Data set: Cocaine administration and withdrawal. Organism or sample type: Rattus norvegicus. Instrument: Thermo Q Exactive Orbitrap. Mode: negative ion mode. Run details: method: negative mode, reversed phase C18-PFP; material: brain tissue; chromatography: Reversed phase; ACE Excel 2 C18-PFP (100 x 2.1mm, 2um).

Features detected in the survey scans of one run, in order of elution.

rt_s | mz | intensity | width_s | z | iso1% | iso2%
90 | 453.2 | 1.1e4 | 3 | - | - | -
90 | 472.0 | 7.0e3 | 2 | - | - | -
90 | 473.0 | 5.6e3 | 1 | - | - | -
90 | 243.1 | 3.5e4 | 2 | 1 | 28 | -
90 | 440.3 | 1.2e4 | 3 | 1 | 32 | -
90 | 400.1 | 9.1e3 | 3 | - | - | -
91 | 221.2 | 2.1e4 | 2 | - | - | -
91 | 540.9 | 8.7e3 | 3 | - | - | -
91 | 687.0 | 8.1e3 | 3 | - | - | -
91 | 688.2 | 7.1e3 | 3 | - | - | -
91 | 167.0 | 3.7e4 | 2 | - | - | -
91 | 324.2 | 3.3e4 | 1 | - | - | -
91 | 289.2 | 1.4e4 | 2 | - | - | -
91 | 256.2 | 1.4e4 | 2 | - | - | -
91 | 197.1 | 1.1e4 | 30 | - | - | -
91 | 628.8 | 8.9e3 | 3 | 1 | 44 | -
92 | 301.1 | 1.1e4 | 2 | - | - | -
92 | 700.1 | 9.0e3 | 3 | 1 | 27 | -
92 | 475.2 | 8.7e3 | 2 | - | - | -
92 | 531.0 | 7.9e3 | 3 | - | - | -
92 | 419.3 | 7.2e3 | 3 | - | - | -
92 | 689.2 | 6.1e3 | 2 | 1 | 60 | -
92 | 279.2 | 6.0e3 | 3 | - | - | -
92 | 622.1 | 2.5e4 | 2 | 1 | 27 | 12
92 | 350.1 | 2.4e4 | 5 | 1 | 36 | 16
92 | 302.1 | 1.9e4 | 2 | - | - | -
92 | 235.1 | 7.5e3 | 2 | - | - | -
93 | 274.1 | 3.0e4 | 2 | - | - | -
93 | 259.2 | 2.4e4 | 2 | - | - | -
93 | 680.0 | 2.2e4 | 2 | 1 | 36 | 19
93 | 206.1 | 2.1e4 | 2 | 1 | 8 | -
93 | 389.1 | 1.2e4 | 2 | - | - | -
93 | 503.0 | 1.0e4 | 4 | 1 | 47 | -
93 | 229.2 | 6.5e3 | 2 | - | - | -
93 | 257.2 | 3.2e4 | 2 | - | - | -
93 | 228.1 | 1.5e4 | 2 | - | - | -
93 | 612.2 | 1.4e4 | 2 | 1 | 39 | -
93 | 503.3 | 1.4e4 | 3 | 1 | 36 | -
93 | 476.3 | 1.3e4 | 2 | 1 | 18 | -
93 | 305.2 | 7.6e3 | 2 | - | - | -
93 | 665.1 | 7.5e3 | 6 | - | - | -
93 | 629.2 | 7.5e3 | 1 | - | - | -
93 | 634.1 | 6.3e3 | 5 | 1 | 43 | -
93 | 627.1 | 6.1e3 | 1 | 1 | 36 | -
94 | 567.2 | 2.5e4 | 2 | 1 | 20 | 9
94 | 835.1 | 1.9e4 | 1 | 1 | 31 | 17
94 | 451.0 | 1.2e4 | 2 | - | - | -
94 | 294.1 | 1.0e4 | 3 | - | - | -
94 | 736.1 | 7.2e3 | 4 | - | - | -
94 | 712.2 | 6.0e3 | 2 | - | - | -
94 | 444.2 | 1.2e4 | 2 | - | - | -
94 | 223.1 | 6.9e3 | 3 | - | - | -
94 | 542.9 | 2.8e4 | 2 | 1 | 54 | -
94 | 330.1 | 2.7e4 | 2 | - | - | -
94 | 802.1 | 2.6e4 | 2 | - | - | -
94 | 597.8 | 1.4e4 | 2 | - | - | -
94 | 524.1 | 7.4e3 | 2 | 1 | 29 | -
94 | 865.8 | 6.1e3 | 4 | 1 | 37 | -
95 | 208.2 | 3.3e4 | 2 | 1 | 19 | 9
95 | 551.1 | 8.4e3 | 2 | - | - | -
95 | 476.1 | 7.6e3 | 1 | - | - | -
95 | 687.7 | 6.4e3 | 1 | 1 | 50 | -
95 | 420.2 | 2.3e4 | 2 | 1 | 17 | -
95 | 229.1 | 1.9e4 | 2 | 1 | 16 | -
95 | 859.0 | 9.8e3 | 2 | 1 | 37 | 23
96 | 372.2 | 3.0e4 | 2 | 1 | 24 | -
96 | 393.1 | 1.7e4 | 2 | - | - | -
96 | 591.2 | 1.4e4 | 2 | - | - | -
96 | 378.2 | 1.2e4 | 2 | - | - | -
96 | 762.1 | 1.0e4 | 2 | - | - | -
96 | 592.2 | 9.8e3 | 2 | 1 | 33 | -
96 | 409.2 | 8.7e3 | 2 | 1 | 20 | -
96 | 264.2 | 7.6e3 | 3 | - | - | -
96 | 713.0 | 6.1e3 | 3 | 1 | 47 | -
96 | 810.1 | 5.9e3 | 3 | - | - | -
96 | 369.1 | 2.2e4 | 2 | 1 | 23 | 26
96 | 664.0 | 1.6e4 | 2 | - | - | -
97 | 946.0 | 1.5e4 | 3 | 1 | 31 | 15
97 | 141.5 | 1.5e4 | 3 | - | - | -
97 | 934.9 | 9.9e3 | 2 | 1 | 34 | -
97 | 288.2 | 6.9e3 | 2 | - | - | -
97 | 243.1 | 6.8e3 | 3 | - | - | -
97 | 235.1 | 5.9e3 | 2 | - | - | -
97 | 694.9 | 3.9e4 | 2 | 1 | 35 | -
97 | 824.9 | 2.2e4 | 2 | 1 | 37 | -
97 | 978.8 | 1.6e4 | 2 | 1 | 40 | -
97 | 896.1 | 1.5e4 | 3 | 1 | 30 | -
97 | 126.1 | 1.4e4 | 2 | - | - | -
97 | 663.0 | 9.3e3 | 2 | - | - | -
97 | 847.4 | 8.8e3 | 3 | - | - | -
97 | 977.3 | 7.8e3 | 5 | - | - | -
97 | 870.1 | 5.9e3 | 2 | 1 | 28 | -
98 | 316.2 | 2.4e4 | 2 | - | - | -
98 | 768.9 | 2.0e4 | 1 | 1 | 27 | 13
98 | 330.1 | 1.7e4 | 2 | 1 | 23 | -
98 | 882.0 | 1.3e4 | 2 | - | - | -
98 | 240.0 | 9.8e3 | 2 | - | - | -
98 | 383.2 | 2.2e4 | 2 | - | - | -
99 | 435.1 | 1.9e4 | 4 | - | - | -
99 | 228.1 | 1.3e4 | 3 | - | - | -
99 | 434.1 | 1.2e4 | 11 | - | - | -
99 | 256.2 | 6.5e3 | 3 | - | - | -
99 | 876.3 | 6.0e3 | 4 | 1 | 59 | -
99 | 187.1 | 5.9e3 | 5 | - | - | -
99 | 251.2 | 1.8e4 | 2 | - | - | -
99 | 454.2 | 1.7e4 | 2 | 1 | 38 | -
99 | 452.2 | 1.4e4 | 9 | - | - | -
99 | 419.2 | 1.2e4 | 2 | - | - | -
99 | 325.1 | 1.2e4 | 2 | - | - | -
99 | 245.0 | 1.0e4 | 2 | - | - | -
99 | 590.1 | 1.9e4 | 2 | - | - | -
99 | 542.3 | 1.1e4 | 2 | - | - | -
99 | 436.3 | 9.7e3 | 3 | - | - | -
99 | 677.2 | 8.1e3 | 3 | 1 | 46 | -
99 | 800.0 | 6.5e3 | 3 | 1 | 41 | -
99 | 445.2 | 5.9e3 | 3 | - | - | -
99 | 779.1 | 5.9e3 | 2 | - | - | -
99 | 427.2 | 5.7e3 | 2 | - | - | -
100 | 442.2 | 1.3e4 | 3 | 1 | 31 | -
100 | 158.1 | 1.2e4 | 3 | - | - | -
100 | 689.1 | 1.0e4 | 2 | 1 | 39 | -
100 | 300.2 | 6.0e3 | 3 | - | - | -
100 | 619.1 | 3.4e4 | 2 | 1 | 32 | 14
100 | 316.2 | 2.4e4 | 2 | 1 | 31 | -
100 | 137.0 | 1.5e4 | 4 | - | - | -
100 | 358.2 | 6.9e3 | 3 | - | - | -
100 | 549.1 | 6.7e3 | 2 | - | - | -
101 | 484.9 | 3.5e4 | 2 | 1 | 23 | 6
101 | 164.1 | 2.4e4 | 2 | - | - | -
101 | 437.3 | 2.0e4 | 2 | 1 | 22 | 21
101 | 192.1 | 1.7e4 | 2 | - | - | -
101 | 464.2 | 7.3e3 | 2 | 1 | 32 | -
101 | 488.1 | 7.0e3 | 4 | - | - | -
101 | 157.1 | 4.1e4 | 2 | - | - | -
101 | 544.1 | 1.4e4 | 1 | - | - | -
101 | 269.1 | 1.0e4 | 2 | - | - | -
101 | 242.1 | 8.2e3 | 2 | - | - | -
101 | 174.1 | 6.1e3 | 3 | - | - | -
102 | 475.2 | 1.4e4 | 2 | 1 | 23 | 21
102 | 175.2 | 1.2e4 | 3 | - | - | -
102 | 520.1 | 9.4e3 | 3 | - | - | -
102 | 193.1 | 8.9e3 | 2 | - | - | -
102 | 955.3 | 8.0e3 | 2 | 1 | 63 | -
102 | 266.1 | 6.8e3 | 2 | - | - | -
102 | 461.1 | 5.7e3 | 3 | - | - | -
102 | 250.1 | 3.2e4 | 2 | - | - | -
102 | 400.2 | 2.9e4 | 2 | - | - | -
102 | 259.1 | 2.4e4 | 2 | - | - | -
102 | 227.1 | 1.7e4 | 2 | - | - | -
102 | 395.2 | 1.4e4 | 2 | - | - | -
102 | 635.3 | 1.1e4 | 2 | 1 | 27 | -
102 | 384.2 | 6.5e3 | 2 | - | - | -
103 | 160.0 | 2.3e4 | 2 | - | - | -
103 | 565.0 | 8.0e3 | 2 | - | - | -
103 | 412.1 | 7.4e3 | 4 | - | - | -
103 | 541.9 | 7.2e3 | 3 | - | - | -
103 | 738.9 | 2.9e4 | 1 | 1 | 42 | -
103 | 761.2 | 1.2e4 | 2 | 1 | 38 | -
103 | 229.2 | 1.2e4 | 2 | - | - | -
103 | 467.1 | 1.0e4 | 2 | - | - | -
103 | 685.0 | 9.7e3 | 2 | - | - | -
103 | 554.0 | 5.7e3 | 2 | - | - | -
104 | 274.1 | 9.6e3 | 2 | - | - | -
104 | 194.1 | 8.6e3 | 2 | - | - | -
104 | 553.1 | 7.4e3 | 2 | - | - | -
104 | 244.2 | 6.5e3 | 2 | - | - | -
104 | 608.0 | 6.0e3 | 2 | - | - | -
104 | 495.9 | 1.9e4 | 2 | 1 | 40 | 19
104 | 256.3 | 1.4e4 | 3 | - | - | -
104 | 125.0 | 1.0e4 | 2 | - | - | -
104 | 499.2 | 7.0e3 | 2 | - | - | -
104 | 476.9 | 6.8e3 | 2 | 1 | 51 | -
104 | 263.1 | 6.3e3 | 4 | - | - | -
104 | 539.1 | 6.2e3 | 3 | - | - | -
105 | 258.2 | 3.0e4 | 2 | - | - | -
105 | 454.3 | 7.4e3 | 3 | - | - | -
105 | 400.2 | 3.2e4 | 2 | 1 | 20 | 8
105 | 288.1 | 1.7e4 | 2 | 1 | 17 | -
106 | 383.2 | 2.4e4 | 2 | 1 | 33 | -
106 | 469.2 | 1.7e4 | 2 | 1 | 25 | 16
106 | 468.1 | 1.7e4 | 2 | - | - | -
106 | 362.2 | 1.4e4 | 2 | 1 | 29 | -
106 | 549.2 | 1.2e4 | 3 | 1 | 52 | -
106 | 821.1 | 5.8e3 | 3 | - | - | -
106 | 562.2 | 9.6e3 | 2 | 1 | 26 | -
106 | 514.0 | 7.5e3 | 2 | - | - | -
106 | 559.0 | 6.6e3 | 2 | - | - | -
106 | 696.0 | 6.5e3 | 2 | - | - | -
106 | 131.0 | 1.5e4 | 2 | - | - | -
107 | 208.1 | 3.7e4 | 4 | 1 | 14 | -
107 | 267.1 | 3.6e4 | 2 | 1 | 19 | -
107 | 531.3 | 8.8e3 | 2 | - | - | -
107 | 148.1 | 5.7e3 | 3 | - | - | -
107 | 542.0 | 1.8e4 | 2 | 1 | 45 | -
107 | 544.1 | 8.6e3 | 2 | - | - | -
107 | 510.0 | 7.0e3 | 5 | - | - | -
108 | 545.1 | 1.5e4 | 2 | 1 | 40 | -
108 | 301.1 | 9.3e3 | 3 | - | - | -
108 | 739.0 | 3.9e4 | 3 | 1 | 21 | -
108 | 458.3 | 1.8e4 | 2 | 1 | 29 | -
